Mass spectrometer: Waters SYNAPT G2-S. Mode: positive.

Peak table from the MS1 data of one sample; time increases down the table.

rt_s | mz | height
669 | 790.639 | 4.8e2
669 | 727.537 | 4.6e2
669 | 570.457 | 4.3e2
669 | 728.601 | 4.2e2
669 | 871.652 | 3.8e2
670 | 719.522 | 1.2e3
670 | 357.214 | 6.2e2
670 | 512.380 | 5.2e2
670 | 794.709 | 4.0e2
670 | 781.567 | 3.9e2
671 | 618.564 | 5.4e2
671 | 787.670 | 4.7e2
671 | 790.592 | 3.6e2
671 | 815.609 | 3.4e2
672 | 745.539 | 6.5e2
672 | 841.664 | 6.4e2
672 | 447.346 | 5.5e2
672 | 826.635 | 4.1e2
672 | 905.687 | 3.8e2
672 | 762.559 | 3.7e2
673 | 761.222 | 6.5e2
673 | 827.633 | 6.3e2
673 | 439.191 | 3.9e2
673 | 150.113 | 3.6e2
673 | 494.353 | 3.5e2
673 | 867.693 | 3.4e2
674 | 559.516 | 8.6e2
674 | 575.490 | 6.7e2
674 | 698.592 | 6.1e2
674 | 891.677 | 4.5e2
674 | 747.558 | 4.4e2
675 | 759.222 | 1.3e3
675 | 542.565 | 8.0e2
675 | 703.547 | 8.0e2
675 | 787.585 | 6.0e2
675 | 537.534 | 4.8e2
675 | 684.203 | 3.5e2
676 | 708.561 | 2.7e3
676 | 448.376 | 1.4e3
676 | 782.720 | 1.1e3
676 | 733.529 | 7.2e2
676 | 580.512 | 7.0e2
676 | 464.348 | 6.8e2
676 | 726.539 | 5.1e2
676 | 745.594 | 4.5e2
676 | 468.388 | 3.6e2
677 | 481.471 | 5.7e2
677 | 721.524 | 5.5e2
677 | 580.517 | 5.0e2
677 | 675.515 | 4.2e2
677 | 746.541 | 4.1e2
677 | 839.286 | 4.0e2
677 | 664.512 | 3.8e2
677 | 610.179 | 3.7e2
677 | 754.689 | 3.6e2
677 | 863.642 | 3.6e2
679 | 323.058 | 1.6e3
679 | 794.721 | 8.1e2
679 | 914.675 | 5.3e2
679 | 790.644 | 4.5e2
679 | 829.658 | 4.4e2
679 | 780.557 | 4.4e2
679 | 802.637 | 3.7e2
679 | 793.600 | 3.5e2
680 | 691.489 | 7.4e2
680 | 787.681 | 5.8e2
680 | 964.770 | 3.6e2
681 | 682.509 | 8.4e2
681 | 420.042 | 6.2e2
681 | 813.692 | 3.9e2
681 | 790.634 | 3.6e2
682 | 693.530 | 2.4e3
682 | 664.532 | 1.9e3
682 | 738.576 | 7.4e2
682 | 354.285 | 4.8e2
682 | 801.634 | 4.5e2
683 | 572.488 | 2.8e3
683 | 383.315 | 2.0e3
683 | 556.404 | 1.1e3
683 | 533.309 | 9.4e2
683 | 550.342 | 7.3e2
683 | 199.180 | 5.1e2
683 | 605.473 | 5.1e2
683 | 622.451 | 5.0e2
683 | 484.934 | 4.3e2
683 | 744.546 | 3.5e2
684 | 577.443 | 3.9e3
684 | 841.665 | 6.6e2
684 | 706.510 | 6.5e2
684 | 692.493 | 4.7e2
684 | 686.556 | 4.5e2
684 | 821.740 | 4.5e2
684 | 600.518 | 4.3e2
684 | 701.529 | 4.0e2
685 | 717.566 | 4.4e2
686 | 469.328 | 3.4e3
686 | 621.448 | 9.2e2
686 | 782.716 | 8.1e2
686 | 700.571 | 5.6e2
686 | 808.736 | 5.4e2
686 | 867.682 | 4.5e2
687 | 814.577 | 1.3e3
687 | 486.304 | 1.1e3
687 | 761.571 | 5.3e2
687 | 495.264 | 5.0e2
687 | 735.523 | 4.4e2
687 | 149.024 | 4.3e2
688 | 607.391 | 1.8e3
688 | 721.506 | 1.4e3
688 | 731.492 | 1.1e3
688 | 764.552 | 6.8e2
688 | 621.454 | 6.3e2
688 | 820.742 | 4.6e2
688 | 808.585 | 3.4e2
689 | 680.478 | 9.7e2
689 | 689.532 | 6.8e2
689 | 551.328 | 6.6e2
689 | 708.510 | 6.5e2
689 | 772.526 | 6.0e2
689 | 736.540 | 5.7e2
689 | 439.198 | 5.4e2
691 | 620.510 | 1.2e3
691 | 761.601 | 4.8e2
691 | 382.995 | 4.6e2
691 | 748.552 | 4.3e2
691 | 606.466 | 3.6e2
692 | 843.671 | 4.5e2
692 | 447.322 | 4.3e2
692 | 684.570 | 4.2e2
692 | 865.680 | 4.1e2
692 | 599.501 | 3.8e2
692 | 658.509 | 3.7e2
693 | 958.646 | 8.6e2
693 | 664.510 | 4.1e2
693 | 846.748 | 4.1e2
693 | 817.657 | 3.7e2
694 | 731.522 | 4.2e2
694 | 898.788 | 4.0e2
694 | 732.524 | 3.8e2
695 | 764.558 | 2.3e3
695 | 569.361 | 1.5e3
695 | 553.389 | 1.5e3
695 | 531.408 | 1.4e3
695 | 789.633 | 9.2e2
695 | 792.588 | 9.0e2
695 | 814.586 | 6.6e2
695 | 499.318 | 6.4e2
695 | 442.300 | 6.0e2
695 | 483.344 | 5.9e2
695 | 684.575 | 5.8e2
695 | 768.706 | 5.3e2
695 | 551.502 | 5.0e2
695 | 788.679 | 4.3e2
695 | 710.595 | 3.9e2
695 | 800.683 | 3.9e2
695 | 393.298 | 3.9e2
695 | 527.246 | 3.8e2
695 | 700.522 | 3.4e2
696 | 790.574 | 1.9e3
696 | 705.507 | 1.0e3
696 | 814.567 | 7.1e2
696 | 801.639 | 5.2e2
696 | 325.213 | 3.6e2
697 | 703.540 | 5.8e2
697 | 473.307 | 5.6e2
697 | 791.566 | 5.0e2
697 | 704.546 | 4.9e2
697 | 910.713 | 4.8e2
697 | 694.548 | 4.7e2
697 | 899.778 | 4.4e2
697 | 649.478 | 4.0e2
697 | 917.698 | 3.8e2
698 | 765.561 | 1.1e3
698 | 103.956 | 7.1e2
698 | 827.648 | 4.9e2
698 | 626.657 | 4.0e2
698 | 914.687 | 3.8e2
699 | 1035.748 | 4.9e3
699 | 462.391 | 7.3e2
699 | 478.364 | 4.1e2
699 | 189.113 | 4.0e2
699 | 683.508 | 3.8e2
699 | 863.630 | 3.6e2
700 | 722.545 | 1.1e3
700 | 939.692 | 4.0e2
702 | 841.672 | 8.5e2
702 | 817.600 | 7.2e2
702 | 601.434 | 6.9e2
702 | 747.551 | 6.1e2
702 | 898.778 | 5.6e2
703 | 920.735 | 9.5e2
703 | 854.655 | 4.2e2
704 | 723.052 | 1.4e3
704 | 855.683 | 5.5e2
704 | 905.682 | 4.0e2
704 | 351.141 | 3.9e2
704 | 787.584 | 3.6e2
705 | 816.590 | 1.9e3
705 | 782.728 | 1.4e3
705 | 395.166 | 7.1e2
705 | 395.206 | 5.9e2
705 | 868.689 | 4.7e2
705 | 638.557 | 4.4e2
705 | 761.563 | 4.2e2
705 | 843.676 | 3.9e2
705 | 739.576 | 3.7e2
706 | 747.554 | 1.1e3
706 | 578.658 | 9.2e2
706 | 733.535 | 7.3e2
706 | 919.706 | 6.3e2
706 | 734.532 | 6.0e2
706 | 664.507 | 5.0e2
706 | 748.544 | 4.5e2
706 | 705.513 | 4.3e2
706 | 994.736 | 3.7e2
707 | 722.551 | 2.0e3
707 | 719.516 | 6.2e2
707 | 677.478 | 4.4e2
707 | 771.558 | 4.4e2
707 | 1008.791 | 3.4e2
708 | 494.565 | 2.7e3
708 | 804.656 | 8.3e2
708 | 920.743 | 7.3e2
708 | 950.716 | 6.3e2
708 | 793.590 | 5.8e2
708 | 567.389 | 4.0e2
708 | 675.516 | 3.7e2
708 | 834.748 | 3.7e2
708 | 825.691 | 3.4e2
709 | 870.642 | 4.8e2
709 | 727.542 | 4.7e2
709 | 748.556 | 4.6e2
709 | 820.650 | 4.1e2
709 | 952.726 | 3.9e2
710 | 539.361 | 7.8e2
710 | 809.572 | 7.2e2
710 | 898.784 | 5.3e2
710 | 309.278 | 4.8e2
710 | 817.647 | 4.2e2
710 | 880.669 | 4.1e2
710 | 726.619 | 3.7e2
711 | 793.596 | 8.0e2
711 | 829.666 | 7.7e2
711 | 821.740 | 6.3e2
711 | 827.653 | 6.3e2
711 | 906.682 | 6.2e2
711 | 809.742 | 6.0e2
711 | 870.739 | 5.8e2
711 | 891.673 | 5.7e2
711 | 217.105 | 5.2e2
711 | 731.576 | 5.2e2
711 | 867.674 | 4.8e2
711 | 787.619 | 4.7e2
711 | 788.625 | 4.6e2
711 | 627.428 | 4.4e2
711 | 579.663 | 4.0e2
711 | 677.509 | 3.7e2
711 | 418.262 | 3.6e2
711 | 894.704 | 3.4e2
712 | 815.649 | 9.3e2
712 | 533.314 | 5.9e2
712 | 720.527 | 5.6e2
712 | 740.527 | 4.4e2
712 | 792.706 | 4.4e2
712 | 813.596 | 3.9e2
712 | 797.623 | 3.8e2
714 | 522.596 | 7.1e2
714 | 258.279 | 6.5e2
714 | 621.361 | 6.4e2
714 | 867.686 | 5.7e2
714 | 717.505 | 5.5e2
714 | 177.113 | 4.9e2
714 | 766.604 | 4.8e2
714 | 656.493 | 3.7e2
715 | 638.483 | 5.7e2
715 | 705.470 | 5.2e2
715 | 337.105 | 4.8e2
715 | 788.639 | 4.5e2
715 | 884.753 | 3.8e2
715 | 951.717 | 3.8e2
716 | 906.691 | 8.0e2
716 | 594.368 | 5.5e2
716 | 728.609 | 4.0e2
717 | 794.724 | 7.2e2
717 | 808.738 | 7.0e2
717 | 269.100 | 6.1e2
717 | 215.127 | 5.2e2
717 | 789.625 | 4.7e2
717 | 685.440 | 4.2e2
717 | 561.360 | 4.2e2
717 | 683.509 | 4.0e2
717 | 780.555 | 3.8e2
717 | 871.656 | 3.7e2
718 | 877.650 | 4.4e2
718 | 990.781 | 3.4e2
719 | 783.583 | 9.7e2
719 | 689.488 | 8.7e2
719 | 702.534 | 5.0e2
719 | 866.689 | 4.8e2
719 | 705.517 | 4.4e2
719 | 876.702 | 4.2e2
719 | 451.172 | 3.9e2
719 | 820.561 | 3.6e2
720 | 862.662 | 8.8e2
720 | 864.676 | 5.1e2
720 | 703.533 | 4.3e2
720 | 312.362 | 3.9e2
720 | 898.769 | 3.8e2
720 | 684.200 | 3.8e2
720 | 814.641 | 3.8e2
720 | 470.332 | 3.7e2
721 | 841.667 | 9.6e2
721 | 820.740 | 7.4e2
721 | 703.546 | 6.2e2
721 | 728.600 | 5.8e2
721 | 694.540 | 5.4e2
721 | 820.648 | 5.4e2
721 | 791.591 | 5.1e2
721 | 825.694 | 3.9e2
721 | 250.178 | 3.9e2
721 | 731.568 | 3.7e2
721 | 696.586 | 3.6e2
721 | 740.676 | 3.5e2
722 | 782.569 | 2.7e3
722 | 489.285 | 7.8e2
722 | 804.667 | 5.2e2
722 | 574.538 | 4.3e2
722 | 195.123 | 3.7e2
723 | 738.572 | 9.8e2
723 | 892.674 | 5.1e2
724 | 818.635 | 8.4e2
724 | 717.509 | 7.6e2
724 | 187.144 | 4.5e2
724 | 804.550 | 4.2e2
725 | 689.480 | 7.8e2
725 | 283.263 | 6.0e2
725 | 326.378 | 5.9e2
725 | 773.567 | 4.5e2
725 | 439.193 | 4.3e2
725 | 663.449 | 4.1e2
725 | 468.389 | 3.5e2
725 | 363.310 | 3.4e2
726 | 640.587 | 6.0e3
726 | 401.238 | 1.1e3
726 | 751.566 | 8.1e2
726 | 789.638 | 7.1e2
726 | 816.654 | 5.4e2
726 | 813.689 | 4.6e2
726 | 787.607 | 4.1e2
726 | 909.707 | 3.8e2
726 | 748.589 | 3.7e2
726 | 731.582 | 3.7e2
726 | 313.186 | 3.7e2
728 | 783.572 | 1.6e3
728 | 803.652 | 1.6e3
728 | 666.603 | 9.7e2
728 | 782.730 | 7.4e2
728 | 775.612 | 7.3e2
728 | 813.641 | 7.3e2
728 | 806.722 | 5.7e2
728 | 946.754 | 5.2e2
728 | 402.358 | 5.2e2
728 | 761.605 | 4.9e2
728 | 458.274 | 4.9e2
728 | 846.755 | 4.5e2
728 | 822.661 | 4.4e2
728 | 831.665 | 4.3e2
728 | 305.303 | 4.2e2
728 | 179.065 | 4.0e2
728 | 813.698 | 4.0e2
728 | 780.705 | 4.0e2
728 | 762.565 | 3.9e2
728 | 383.315 | 3.9e2
728 | 828.672 | 3.7e2
728 | 849.610 | 3.6e2
729 | 783.726 | 6.1e2
729 | 855.687 | 4.0e2
730 | 919.712 | 7.7e2
730 | 826.625 | 7.6e2
730 | 301.076 | 5.0e2
730 | 308.207 | 3.9e2
730 | 907.259 | 3.6e2
731 | 726.536 | 8.8e2
731 | 577.335 | 7.9e2
731 | 731.520 | 5.8e2
731 | 783.603 | 5.6e2
731 | 626.657 | 5.1e2
731 | 863.638 | 4.4e2
731 | 668.456 | 4.2e2
731 | 729.565 | 3.8e2
731 | 795.726 | 3.8e2
732 | 751.571 | 1.4e3
732 | 732.514 | 1.1e3
732 | 665.386 | 5.4e2
732 | 199.180 | 3.8e2
732 | 784.569 | 3.5e2
733 | 610.577 | 1.1e3
733 | 747.557 | 7.0e2
733 | 734.534 | 6.3e2
733 | 774.606 | 6.0e2
